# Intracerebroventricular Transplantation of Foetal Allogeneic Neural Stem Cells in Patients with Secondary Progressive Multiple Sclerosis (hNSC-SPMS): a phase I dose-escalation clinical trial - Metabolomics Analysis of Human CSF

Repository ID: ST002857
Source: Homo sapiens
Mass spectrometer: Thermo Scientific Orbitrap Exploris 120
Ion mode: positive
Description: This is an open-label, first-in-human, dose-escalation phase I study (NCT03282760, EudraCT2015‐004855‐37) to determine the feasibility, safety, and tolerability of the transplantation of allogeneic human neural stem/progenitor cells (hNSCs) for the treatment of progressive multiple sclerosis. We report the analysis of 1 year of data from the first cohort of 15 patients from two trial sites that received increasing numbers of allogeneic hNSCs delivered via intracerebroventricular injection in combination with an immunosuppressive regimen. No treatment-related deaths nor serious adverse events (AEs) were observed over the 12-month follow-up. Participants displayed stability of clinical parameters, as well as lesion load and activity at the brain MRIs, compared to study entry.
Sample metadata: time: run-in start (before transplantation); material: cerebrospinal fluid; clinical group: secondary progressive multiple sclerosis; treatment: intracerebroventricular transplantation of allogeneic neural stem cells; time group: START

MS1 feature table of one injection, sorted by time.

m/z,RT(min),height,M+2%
772.0766,2.23,6.8e4,-
286.3105,2.23,4.6e4,-
770.0625,2.23,2.0e5,-
137.1326,2.23,1.4e5,-
786.5383,2.23,7.7e4,-
799.0379,2.23,6.2e4,-
792.5523,2.24,2.2e5,-
112.5279,2.24,6.2e4,-
153.1274,2.24,4.7e4,-
89.0084,2.24,4.6e4,-
329.2687,2.24,1.2e5,-
212.2009,2.25,2.1e5,-
369.2613,2.25,4.9e4,-
90.0085,2.25,8.7e4,-
787.0376,2.25,7.4e4,-
811.0377,2.25,7.2e4,-
183.1379,2.25,4.8e4,-
281.1384,2.25,1.1e5,-
356.3524,2.25,5.4e4,-
371.3269,2.25,5.4e4,-
235.1329,2.26,1.6e5,-
505.0871,2.26,1.5e5,-
257.1148,2.26,7.5e4,-
800.0456,2.26,6.1e4,-
183.0804,2.26,9.2e4,-
812.0462,2.26,6.4e4,-
141.9587,2.27,7.2e5,-
298.0820,2.27,6.6e5,-
224.0633,2.27,6.4e5,-
299.0793,2.27,5.3e5,-
299.0618,2.27,4.7e5,-
281.0511,2.27,2.4e5,-
332.1197,2.27,1.8e5,-
322.0778,2.27,1.7e5,-
369.0124,2.27,1.4e5,-
315.0930,2.27,1.4e5,-
180.9898,2.27,1.2e5,-
248.0590,2.27,9.6e4,-
563.7916,2.27,7.1e4,-
402.3579,2.27,4.9e4,-
337.0751,2.27,7.4e5,-
367.2455,2.27,1.4e5,-
338.0739,2.27,1.1e5,-
339.0719,2.27,1.1e5,-
327.2531,2.27,1.1e5,-
329.2300,2.27,7.5e4,-
113.0711,2.28,7.2e5,-
179.1543,2.28,1.7e5,-
87.0918,2.28,1.4e5,-
252.1198,2.28,1.0e5,-
433.0474,2.28,8.9e4,-
324.3262,2.28,7.9e4,-
112.0181,2.28,3.5e5,-
83.0605,2.28,3.2e5,-
343.2858,2.28,2.8e5,-
99.0138,2.28,1.5e5,-
163.9905,2.28,7.3e4,-
132.5313,2.28,7.2e4,-
90.0083,2.28,6.6e4,-
277.1774,2.29,8.9e4,-
281.2476,2.29,8.7e4,-
237.1849,2.29,4.9e4,-
264.0354,2.29,3.7e5,-
563.0903,2.29,2.9e5,28
391.0912,2.29,2.3e5,-
195.1016,2.29,1.7e5,-
523.0978,2.29,1.0e5,-
199.1692,2.29,8.9e4,-
705.5908,2.29,4.9e4,-
209.1536,2.30,3.8e5,-
90.0085,2.30,9.6e4,-
465.1101,2.30,7.7e5,20
429.0888,2.30,7.3e5,17
113.0711,2.30,5.0e5,-
124.0871,2.30,3.0e5,-
83.0605,2.30,2.3e5,-
299.0618,2.30,1.8e5,-
225.0429,2.30,1.6e5,-
912.1976,2.30,5.7e4,-
315.0931,2.31,2.4e5,-
355.0701,2.31,1.5e5,-
473.0400,2.31,7.8e4,-
794.2452,2.31,5.6e4,-
291.1955,2.32,3.8e5,-
276.1594,2.32,2.9e5,-
451.0582,2.32,1.1e5,-
98.0137,2.32,4.6e4,-
105.9536,2.32,5.6e5,-
332.3313,2.32,3.4e5,-
644.1901,2.32,3.0e5,23
770.5679,2.32,2.4e5,-
485.1128,2.32,1.9e5,-
595.1375,2.32,1.4e5,26
463.1308,2.32,1.3e5,-
809.0848,2.32,8.1e4,-
397.3327,2.32,5.6e4,-
161.9974,2.32,5.5e4,-
480.1572,2.32,4.9e4,-
314.3418,2.33,3.7e5,-
931.2041,2.33,1.0e5,58
